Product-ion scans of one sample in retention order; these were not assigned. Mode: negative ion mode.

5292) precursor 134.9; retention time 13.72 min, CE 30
m/z 57.9 intensité 3
m/z 73.2 intensité 3
m/z 95.8 intensité 4
m/z 107.4 intensité 4
m/z 127.1 intensité 3
m/z 134.9 intensité 100

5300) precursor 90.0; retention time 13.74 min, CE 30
m/z 60.1 intensité 3
m/z 67.3 intensité 3
m/z 78.2 intensité 3
m/z 83.4 intensité 3
m/z 90.0 intensité 100

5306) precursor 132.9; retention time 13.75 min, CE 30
m/z 57.5 intensité 3
m/z 68.7 intensité 3
m/z 76.8 intensité 3
m/z 132.9 intensité 100

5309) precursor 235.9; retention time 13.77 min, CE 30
m/z 87.9 intensité 76
m/z 102.9 intensité 54
m/z 103.9 intensité 94
m/z 106.9 intensité 49
m/z 123.1 intensité 46
m/z 143.5 intensité 55
m/z 146.9 intensité 100
m/z 158.3 intensité 60
m/z 209.6 intensité 49
m/z 218.6 intensité 51

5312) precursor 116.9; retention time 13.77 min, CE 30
m/z 51.5 intensité 3
m/z 56.7 intensité 3
m/z 81.1 intensité 3
m/z 87.0 intensité 3
m/z 87.9 intensité 3
m/z 91.5 intensité 3
m/z 99.9 intensité 28
m/z 114.6 intensité 3
m/z 116.9 intensité 100

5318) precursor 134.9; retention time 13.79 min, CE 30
m/z 73.1 intensité 3
m/z 85.5 intensité 3
m/z 120.9 intensité 3
m/z 134.9 intensité 100

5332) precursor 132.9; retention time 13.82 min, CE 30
m/z 53.6 intensité 4
m/z 85.4 intensité 3
m/z 132.9 intensité 100

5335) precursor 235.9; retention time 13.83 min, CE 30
m/z 52.9 intensité 33
m/z 57.7 intensité 35
m/z 103.9 intensité 100
m/z 106.6 intensité 34
m/z 109.1 intensité 32
m/z 145.3 intensité 35
m/z 146.9 intensité 51
m/z 156.7 intensité 32
m/z 179.9 intensité 43
m/z 211.3 intensité 46

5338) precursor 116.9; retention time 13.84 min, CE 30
m/z 57.2 intensité 3
m/z 99.9 intensité 25
m/z 101.6 intensité 3
m/z 101.6 intensité 3
m/z 111.1 intensité 3
m/z 112.4 intensité 3
m/z 116.9 intensité 100

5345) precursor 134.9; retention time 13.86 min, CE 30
m/z 105.3 intensité 3
m/z 134.9 intensité 100

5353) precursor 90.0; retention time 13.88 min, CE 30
m/z 68.3 intensité 4
m/z 69.7 intensité 3
m/z 90.0 intensité 100

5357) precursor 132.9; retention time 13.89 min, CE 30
m/z 68.8 intensité 4
m/z 69.1 intensité 3
m/z 84.6 intensité 4
m/z 86.0 intensité 4
m/z 88.7 intensité 4
m/z 96.7 intensité 4
m/z 116.1 intensité 4
m/z 123.2 intensité 4
m/z 128.9 intensité 4
m/z 132.9 intensité 100

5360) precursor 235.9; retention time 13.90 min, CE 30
m/z 52.0 intensité 47
m/z 52.0 intensité 47
m/z 65.8 intensité 46
m/z 69.0 intensité 46
m/z 72.7 intensité 55
m/z 103.9 intensité 100
m/z 110.7 intensité 60
m/z 141.2 intensité 61
m/z 159.1 intensité 45
m/z 211.4 intensité 72

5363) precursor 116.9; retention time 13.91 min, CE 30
m/z 53.6 intensité 2
m/z 58.4 intensité 2
m/z 67.5 intensité 2
m/z 67.7 intensité 3
m/z 70.5 intensité 3
m/z 91.4 intensité 2
m/z 99.9 intensité 19
m/z 99.9 intensité 4
m/z 106.6 intensité 3
m/z 116.9 intensité 100

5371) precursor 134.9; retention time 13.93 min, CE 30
m/z 59.3 intensité 3
m/z 73.7 intensité 3
m/z 79.0 intensité 3
m/z 101.0 intensité 3
m/z 111.7 intensité 3
m/z 112.9 intensité 3
m/z 116.5 intensité 3
m/z 125.0 intensité 3
m/z 134.9 intensité 100

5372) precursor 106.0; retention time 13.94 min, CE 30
m/z 50.8 intensité 14
m/z 59.3 intensité 13
m/z 62.3 intensité 15
m/z 65.0 intensité 100
m/z 66.0 intensité 41
m/z 76.0 intensité 21
m/z 106.0 intensité 79
m/z 106.0 intensité 21

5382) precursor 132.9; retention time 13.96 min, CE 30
m/z 56.0 intensité 3
m/z 67.0 intensité 3
m/z 70.8 intensité 3
m/z 73.3 intensité 4
m/z 132.9 intensité 100

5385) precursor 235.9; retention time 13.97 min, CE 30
m/z 54.0 intensité 33
m/z 59.3 intensité 40
m/z 64.8 intensité 38
m/z 103.9 intensité 100
m/z 111.6 intensité 43
m/z 115.8 intensité 44
m/z 121.9 intensité 35
m/z 146.9 intensité 50
m/z 211.4 intensité 58

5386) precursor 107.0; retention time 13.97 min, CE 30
m/z 65.0 intensité 38
m/z 66.0 intensité 100
m/z 83.6 intensité 6
m/z 84.2 intensité 7
m/z 107.0 intensité 20

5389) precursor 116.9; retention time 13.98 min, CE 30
m/z 99.9 intensité 25
m/z 100.1 intensité 3
m/z 114.9 intensité 3
m/z 116.9 intensité 100

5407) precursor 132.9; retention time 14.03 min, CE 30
m/z 65.0 intensité 4
m/z 89.8 intensité 4
m/z 103.1 intensité 4
m/z 132.9 intensité 100

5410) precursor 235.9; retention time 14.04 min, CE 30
m/z 56.5 intensité 32
m/z 56.8 intensité 32
m/z 75.1 intensité 33
m/z 76.7 intensité 38
m/z 87.9 intensité 40
m/z 103.9 intensité 100
m/z 123.6 intensité 35
m/z 146.9 intensité 40
m/z 152.3 intensité 37

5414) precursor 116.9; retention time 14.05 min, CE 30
m/z 55.2 intensité 3
m/z 91.8 intensité 3
m/z 99.9 intensité 27
m/z 116.9 intensité 100

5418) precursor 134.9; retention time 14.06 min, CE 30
m/z 55.9 intensité 4
m/z 85.4 intensité 4
m/z 134.9 intensité 100

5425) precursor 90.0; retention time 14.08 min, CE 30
m/z 63.9 intensité 3
m/z 66.0 intensité 3
m/z 68.0 intensité 3
m/z 69.6 intensité 3
m/z 85.3 intensité 3
m/z 90.0 intensité 100

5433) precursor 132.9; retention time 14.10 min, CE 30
m/z 86.3 intensité 4
m/z 93.5 intensité 4
m/z 99.9 intensité 3
m/z 130.4 intensité 4
m/z 132.9 intensité 100

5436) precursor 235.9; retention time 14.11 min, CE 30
m/z 53.3 intensité 43
m/z 54.9 intensité 49
m/z 103.9 intensité 100
m/z 119.2 intensité 44
m/z 146.9 intensité 67
m/z 191.0 intensité 43
m/z 205.9 intensité 56
m/z 211.4 intensité 87

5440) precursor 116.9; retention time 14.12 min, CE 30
m/z 51.2 intensité 2
m/z 56.3 intensité 2
m/z 79.5 intensité 2
m/z 99.9 intensité 24
m/z 104.5 intensité 2
m/z 113.2 intensité 2
m/z 116.9 intensité 100

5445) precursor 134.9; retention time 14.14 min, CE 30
m/z 56.0 intensité 3
m/z 59.2 intensité 3
m/z 101.4 intensité 3
m/z 108.0 intensité 4
m/z 134.9 intensité 100

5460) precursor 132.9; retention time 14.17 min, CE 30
m/z 67.9 intensité 4
m/z 73.5 intensité 3
m/z 77.5 intensité 4
m/z 80.3 intensité 4
m/z 92.4 intensité 3
m/z 119.7 intensité 4
m/z 123.6 intensité 4
m/z 128.3 intensité 3
m/z 132.9 intensité 100

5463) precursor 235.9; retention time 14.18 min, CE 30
m/z 72.5 intensité 51
m/z 87.9 intensité 59
m/z 102.9 intensité 55
m/z 103.9 intensité 100
m/z 106.9 intensité 76
m/z 146.9 intensité 65
m/z 156.0 intensité 48
m/z 166.5 intensité 55
m/z 174.7 intensité 50
m/z 211.4 intensité 78

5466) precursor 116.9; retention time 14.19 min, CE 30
m/z 63.3 intensité 2
m/z 99.9 intensité 22
m/z 116.9 intensité 100

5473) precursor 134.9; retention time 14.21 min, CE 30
m/z 56.1 intensité 3
m/z 56.7 intensité 3
m/z 70.2 intensité 3
m/z 113.2 intensité 3
m/z 134.9 intensité 100

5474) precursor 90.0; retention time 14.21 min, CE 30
m/z 77.5 intensité 3
m/z 80.5 intensité 3
m/z 90.0 intensité 100

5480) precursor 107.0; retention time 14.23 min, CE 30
m/z 65.0 intensité 28
m/z 66.0 intensité 100
m/z 92.0 intensité 7

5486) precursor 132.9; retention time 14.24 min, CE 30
m/z 52.8 intensité 3
m/z 94.6 intensité 3
m/z 119.6 intensité 3
m/z 132.9 intensité 100
m/z 133.0 intensité 4

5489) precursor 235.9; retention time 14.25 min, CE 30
m/z 69.4 intensité 36
m/z 77.1 intensité 35
m/z 87.9 intensité 55
m/z 103.9 intensité 100
m/z 140.1 intensité 38
m/z 146.9 intensité 60
m/z 197.7 intensité 36

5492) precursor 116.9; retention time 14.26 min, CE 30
m/z 77.0 intensité 3
m/z 77.8 intensité 3
m/z 78.6 intensité 3
m/z 99.9 intensité 24
m/z 116.9 intensité 100

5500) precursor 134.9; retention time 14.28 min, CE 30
m/z 51.7 intensité 3
m/z 62.1 intensité 3
m/z 69.1 intensité 3
m/z 98.8 intensité 4
m/z 118.0 intensité 3
m/z 125.1 intensité 4
m/z 134.9 intensité 100

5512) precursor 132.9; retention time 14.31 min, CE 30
m/z 70.0 intensité 3
m/z 70.5 intensité 3
m/z 122.7 intensité 3
m/z 132.9 intensité 100

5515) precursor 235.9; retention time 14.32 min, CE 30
m/z 65.6 intensité 54
m/z 71.1 intensité 53
m/z 75.7 intensité 54
m/z 86.4 intensité 51
m/z 87.9 intensité 55
m/z 103.9 intensité 85
m/z 115.0 intensité 52
m/z 146.9 intensité 90
m/z 211.4 intensité 100

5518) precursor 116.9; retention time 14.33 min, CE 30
m/z 57.0 intensité 3
m/z 60.5 intensité 2
m/z 99.3 intensité 3
m/z 99.9 intensité 27
m/z 116.9 intensité 100

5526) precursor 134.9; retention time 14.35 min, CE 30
m/z 58.1 intensité 3
m/z 68.6 intensité 3
m/z 72.3 intensité 3
m/z 73.3 intensité 3
m/z 76.6 intensité 3
m/z 134.9 intensité 100

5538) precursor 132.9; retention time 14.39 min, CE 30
m/z 55.6 intensité 4
m/z 58.0 intensité 3
m/z 80.3 intensité 4
m/z 132.9 intensité 100

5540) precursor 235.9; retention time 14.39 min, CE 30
m/z 77.8 intensité 45
m/z 87.9 intensité 75
m/z 103.9 intensité 100
m/z 104.5 intensité 49
m/z 123.9 intensité 48
m/z 127.0 intensité 41
m/z 136.0 intensité 38
m/z 211.4 intensité 66

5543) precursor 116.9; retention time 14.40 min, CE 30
m/z 90.0 intensité 3
m/z 99.9 intensité 30
m/z 116.9 intensité 100

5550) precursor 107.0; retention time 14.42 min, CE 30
m/z 50.3 intensité 8
m/z 65.0 intensité 36
m/z 66.0 intensité 100
m/z 70.6 intensité 7
m/z 107.0 intensité 19

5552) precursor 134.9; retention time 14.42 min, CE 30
m/z 113.9 intensité 4
m/z 134.9 intensité 100

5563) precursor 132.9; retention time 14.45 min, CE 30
m/z 57.6 intensité 3
m/z 79.9 intensité 3
m/z 132.9 intensité 100

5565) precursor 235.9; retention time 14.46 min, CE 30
m/z 52.0 intensité 46
m/z 61.5 intensité 39
m/z 81.8 intensité 48
m/z 87.9 intensité 100
m/z 102.9 intensité 50
m/z 103.9 intensité 71
m/z 128.1 intensité 47
m/z 176.1 intensité 50
m/z 202.3 intensité 50
m/z 211.4 intensité 80

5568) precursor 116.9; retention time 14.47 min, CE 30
m/z 51.3 intensité 3
m/z 99.9 intensité 24
m/z 116.9 intensité 100

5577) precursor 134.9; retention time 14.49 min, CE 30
m/z 50.8 intensité 2
m/z 80.3 intensité 2
m/z 80.8 intensité 2
m/z 86.5 intensité 2
m/z 113.3 intensité 3
m/z 115.7 intensité 3
m/z 116.1 intensité 2
m/z 129.1 intensité 2
m/z 134.9 intensité 100

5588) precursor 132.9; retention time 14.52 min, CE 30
m/z 97.5 intensité 3
m/z 98.4 intensité 3
m/z 104.6 intensité 3
m/z 132.9 intensité 100

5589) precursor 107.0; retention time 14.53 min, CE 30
m/z 56.1 intensité 8
m/z 65.0 intensité 25
m/z 66.0 intensité 100
m/z 69.3 intensité 7
m/z 83.4 intensité 8
m/z 102.6 intensité 7
m/z 107.0 intensité 25

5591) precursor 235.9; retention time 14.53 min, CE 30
m/z 50.4 intensité 30
m/z 51.7 intensité 30
m/z 79.3 intensité 35
m/z 87.9 intensité 56
m/z 102.9 intensité 75
m/z 103.9 intensité 100
m/z 146.9 intensité 66
m/z 148.2 intensité 37
m/z 198.2 intensité 36
m/z 211.4 intensité 53

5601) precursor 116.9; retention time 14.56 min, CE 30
m/z 53.3 intensité 3
m/z 70.8 intensité 3
m/z 73.4 intensité 4
m/z 79.7 intensité 4
m/z 99.9 intensité 28
m/z 116.9 intensité 100

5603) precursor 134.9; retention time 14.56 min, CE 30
m/z 80.4 intensité 3
m/z 93.6 intensité 3
m/z 120.2 intensité 3
m/z 134.9 intensité 100

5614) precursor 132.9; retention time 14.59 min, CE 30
m/z 56.8 intensité 3
m/z 67.7 intensité 3
m/z 80.1 intensité 3
m/z 132.9 intensité 100
m/z 133.0 intensité 3

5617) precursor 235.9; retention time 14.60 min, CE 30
m/z 78.5 intensité 31
m/z 94.3 intensité 38
m/z 101.3 intensité 43
m/z 103.9 intensité 100
m/z 132.2 intensité 38
m/z 156.4 intensité 35
m/z 157.8 intensité 35
m/z 211.1 intensité 36
m/z 211.2 intensité 34
m/z 233.0 intensité 36

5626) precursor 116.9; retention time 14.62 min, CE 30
m/z 58.3 intensité 3
m/z 63.0 intensité 4
m/z 68.9 intensité 3
m/z 73.3 intensité 4
m/z 80.6 intensité 4
m/z 99.9 intensité 24
m/z 102.9 intensité 3
m/z 116.9 intensité 100

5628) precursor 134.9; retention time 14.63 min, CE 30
m/z 53.7 intensité 2
m/z 63.8 intensité 2
m/z 92.5 intensité 3
m/z 93.7 intensité 3
m/z 95.4 intensité 3
m/z 134.9 intensité 100

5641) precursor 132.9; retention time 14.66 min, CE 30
m/z 59.6 intensité 3
m/z 63.0 intensité 3
m/z 76.6 intensité 3
m/z 96.4 intensité 3
m/z 98.2 intensité 3
m/z 101.4 intensité 3
m/z 104.2 intensité 4
m/z 107.4 intensité 3
m/z 127.5 intensité 3
m/z 132.9 intensité 100

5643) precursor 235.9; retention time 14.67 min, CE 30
m/z 56.2 intensité 39
m/z 65.1 intensité 41
m/z 73.1 intensité 39
m/z 89.0 intensité 39
m/z 103.9 intensité 100
m/z 123.9 intensité 52
m/z 146.9 intensité 72
m/z 148.8 intensité 39
m/z 205.8 intensité 48
m/z 211.4 intensité 58

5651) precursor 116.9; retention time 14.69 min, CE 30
m/z 55.5 intensité 3
m/z 58.0 intensité 3
m/z 99.9 intensité 29
m/z 116.9 intensité 100

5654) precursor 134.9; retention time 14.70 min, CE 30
m/z 53.9 intensité 2
m/z 66.0 intensité 3
m/z 76.5 intensité 2
m/z 83.3 intensité 2
m/z 88.3 intensité 2
m/z 98.1 intensité 3
m/z 134.9 intensité 100

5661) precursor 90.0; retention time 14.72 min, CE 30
m/z 53.1 intensité 4
m/z 78.1 intensité 3
m/z 79.8 intensité 4
m/z 90.0 intensité 100

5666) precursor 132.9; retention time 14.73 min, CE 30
m/z 70.5 intensité 3
m/z 85.6 intensité 3
m/z 87.0 intensité 3
m/z 124.9 intensité 3
m/z 126.7 intensité 3
m/z 132.9 intensité 100

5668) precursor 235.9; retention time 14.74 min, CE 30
m/z 64.7 intensité 43
m/z 70.4 intensité 38
m/z 102.9 intensité 57
m/z 103.9 intensité 100
m/z 123.9 intensité 68
m/z 134.8 intensité 42
m/z 211.4 intensité 50

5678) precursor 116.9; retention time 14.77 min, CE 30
m/z 52.1 intensité 3
m/z 52.8 intensité 4
m/z 60.9 intensité 4
m/z 70.0 intensité 3
m/z 71.3 intensité 3
m/z 73.0 intensité 4
m/z 79.7 intensité 4
m/z 99.9 intensité 26
m/z 116.9 intensité 100

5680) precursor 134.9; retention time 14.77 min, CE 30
m/z 68.1 intensité 3
m/z 69.7 intensité 2
m/z 93.8 intensité 3
m/z 95.7 intensité 3
m/z 101.8 intensité 3
m/z 106.1 intensité 3
m/z 116.5 intensité 3
m/z 120.5 intensité 2
m/z 134.9 intensité 100

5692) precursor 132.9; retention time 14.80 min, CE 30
m/z 65.3 intensité 3
m/z 74.9 intensité 3
m/z 95.7 intensité 3
m/z 117.0 intensité 3
m/z 132.9 intensité 100

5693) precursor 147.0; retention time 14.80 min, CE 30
m/z 50.6 intensité 11
m/z 62.0 intensité 100
m/z 69.4 intensité 12
m/z 87.9 intensité 15
m/z 102.9 intensité 37
m/z 113.2 intensité 12
m/z 119.0 intensité 13

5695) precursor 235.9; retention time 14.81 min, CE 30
m/z 102.9 intensité 71
m/z 103.9 intensité 61
m/z 106.9 intensité 64
m/z 114.8 intensité 53
m/z 146.9 intensité 80
m/z 183.0 intensité 61
m/z 211.4 intensité 100

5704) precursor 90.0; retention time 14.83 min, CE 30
m/z 80.9 intensité 4
m/z 90.0 intensité 100

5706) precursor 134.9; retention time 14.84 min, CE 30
m/z 66.0 intensité 3
m/z 134.9 intensité 100
m/z 135.1 intensité 3

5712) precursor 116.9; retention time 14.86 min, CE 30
m/z 60.0 intensité 4
m/z 72.3 intensité 3
m/z 85.4 intensité 4
m/z 99.9 intensité 24
m/z 106.2 intensité 4
m/z 116.9 intensité 100

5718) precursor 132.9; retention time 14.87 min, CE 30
m/z 53.0 intensité 3
m/z 61.8 intensité 3
m/z 67.5 intensité 3
m/z 68.0 intensité 3
m/z 71.3 intensité 3
m/z 78.4 intensité 3
m/z 84.3 intensité 3
m/z 98.6 intensité 3
m/z 132.9 intensité 100

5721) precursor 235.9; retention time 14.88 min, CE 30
m/z 51.8 intensité 41
m/z 55.8 intensité 56
m/z 71.2 intensité 46
m/z 97.4 intensité 46
m/z 103.9 intensité 100
m/z 127.6 intensité 51
m/z 146.9 intensité 76
m/z 211.3 intensité 61

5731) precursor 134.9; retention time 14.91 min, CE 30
m/z 70.3 intensité 2
m/z 89.8 intensité 3
m/z 128.8 intensité 3
m/z 134.9 intensité 100
m/z 135.0 intensité 5

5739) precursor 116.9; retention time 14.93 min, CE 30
m/z 51.7 intensité 4
m/z 85.2 intensité 4
m/z 99.7 intensité 4
m/z 99.9 intensité 23
m/z 116.9 intensité 100

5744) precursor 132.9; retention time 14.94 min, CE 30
m/z 61.5 intensité 2
m/z 67.0 intensité 3
m/z 90.5 intensité 3
m/z 109.1 intensité 3
m/z 122.4 intensité 3
m/z 128.9 intensité 3
m/z 132.9 intensité 100

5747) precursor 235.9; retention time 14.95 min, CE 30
m/z 51.6 intensité 48
m/z 103.9 intensité 100
m/z 127.1 intensité 56
m/z 211.4 intensité 96
m/z 236.1 intensité 53

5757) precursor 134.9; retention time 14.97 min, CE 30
m/z 55.7 intensité 3
m/z 57.3 intensité 3
m/z 73.2 intensité 3
m/z 81.1 intensité 3
m/z 85.2 intensité 3
m/z 86.8 intensité 2
m/z 91.1 intensité 2
m/z 98.7 intensité 3
m/z 98.9 intensité 3
m/z 134.9 intensité 100

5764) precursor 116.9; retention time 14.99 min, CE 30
m/z 56.6 intensité 4
m/z 61.4 intensité 4
m/z 86.9 intensité 4
m/z 99.9 intensité 26
m/z 116.9 intensité 100

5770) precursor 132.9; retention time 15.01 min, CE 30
m/z 50.5 intensité 3
m/z 57.4 intensité 2
m/z 102.0 intensité 2
m/z 132.9 intensité 100

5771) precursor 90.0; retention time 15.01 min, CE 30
m/z 64.2 intensité 3
m/z 65.2 intensité 3
m/z 69.0 intensité 4
m/z 69.5 intensité 3
m/z 81.7 intensité 3
m/z 90.0 intensité 100

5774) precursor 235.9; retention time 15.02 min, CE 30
m/z 63.3 intensité 38
m/z 77.0 intensité 41
m/z 91.4 intensité 45
m/z 103.9 intensité 40
m/z 103.9 intensité 100
m/z 145.6 intensité 44
m/z 146.9 intensité 58
m/z 151.7 intensité 42
m/z 222.9 intensité 39

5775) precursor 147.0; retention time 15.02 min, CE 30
m/z 59.0 intensité 13
m/z 62.0 intensité 100
m/z 73.8 intensité 9
m/z 73.9 intensité 10
m/z 87.9 intensité 15
m/z 102.9 intensité 30
m/z 121.7 intensité 8

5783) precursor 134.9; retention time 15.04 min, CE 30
m/z 54.5 intensité 3
m/z 83.3 intensité 3
m/z 96.9 intensité 3
m/z 109.2 intensité 3
m/z 119.7 intensité 3
m/z 124.6 intensité 3
m/z 134.9 intensité 100

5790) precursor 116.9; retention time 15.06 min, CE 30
m/z 53.5 intensité 3
m/z 59.7 intensité 4
m/z 67.5 intensité 4
m/z 75.3 intensité 4
m/z 91.4 intensité 4
m/z 91.8 intensité 4
m/z 99.9 intensité 24
m/z 116.9 intensité 100

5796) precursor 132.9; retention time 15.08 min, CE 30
m/z 64.3 intensité 2
m/z 70.1 intensité 3
m/z 83.5 intensité 2
m/z 83.6 intensité 3
m/z 91.5 intensité 2
m/z 132.9 intensité 100

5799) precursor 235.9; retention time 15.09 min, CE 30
m/z 77.3 intensité 38
m/z 102.9 intensité 42
m/z 103.9 intensité 100
m/z 106.9 intensité 36
m/z 146.9 intensité 46
m/z 198.2 intensité 29
m/z 211.4 intensité 50
m/z 222.7 intensité 34

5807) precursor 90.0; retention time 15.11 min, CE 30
m/z 50.6 intensité 3
m/z 51.1 intensité 3
m/z 51.9 intensité 3
m/z 90.0 intensité 100

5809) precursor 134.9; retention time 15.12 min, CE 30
m/z 62.5 intensité 2
m/z 110.0 intensité 2
m/z 134.9 intensité 100

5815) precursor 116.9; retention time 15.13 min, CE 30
m/z 73.4 intensité 5
m/z 86.3 intensité 4
m/z 89.2 intensité 4
m/z 90.0 intensité 5
m/z 99.9 intensité 23
m/z 116.9 intensité 100

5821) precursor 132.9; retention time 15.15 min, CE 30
m/z 53.9 intensité 3
m/z 72.6 intensité 3
m/z 75.9 intensité 3
m/z 82.6 intensité 3
m/z 132.9 intensité 100

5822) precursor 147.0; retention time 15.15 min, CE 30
m/z 50.4 intensité 10
m/z 50.5 intensité 9
m/z 56.0 intensité 10
m/z 59.0 intensité 16
m/z 62.0 intensité 100
m/z 83.0 intensité 10
m/z 87.9 intensité 18
m/z 102.9 intensité 27
m/z 114.2 intensité 9
m/z 145.4 intensité 13

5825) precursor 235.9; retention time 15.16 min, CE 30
m/z 68.5 intensité 64
m/z 73.1 intensité 54
m/z 103.9 intensité 100
m/z 105.6 intensité 57
m/z 129.2 intensité 55
m/z 146.9 intensité 70
m/z 211.4 intensité 99

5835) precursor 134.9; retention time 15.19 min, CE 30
m/z 53.0 intensité 2
m/z 60.0 intensité 3
m/z 86.7 intensité 3
m/z 134.9 intensité 100

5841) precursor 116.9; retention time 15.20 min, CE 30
m/z 53.3 intensité 3
m/z 54.2 intensité 4
m/z 64.9 intensité 4
m/z 92.9 intensité 4
m/z 99.9 intensité 25
m/z 116.9 intensité 100
m/z 117.0 intensité 4

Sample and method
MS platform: Thermo Q Exactive HF hybrid Orbitrap
Study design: HEK293T cells transfected with GFP or SCCPDH-Myc were treated with DMSO or the CF corrector VX-445 to probe the off-target SCCPDH. Untargeted metabolomics tests whether SCCPDH overexpression alters amino acid metabolism and whether VX-445 gives opposite changes.
Run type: pooled QC
This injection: chromatography: HILIC; XBridge BEH Amide (100 x 2.1mm,2.5um); material: HEK cells
Dataset: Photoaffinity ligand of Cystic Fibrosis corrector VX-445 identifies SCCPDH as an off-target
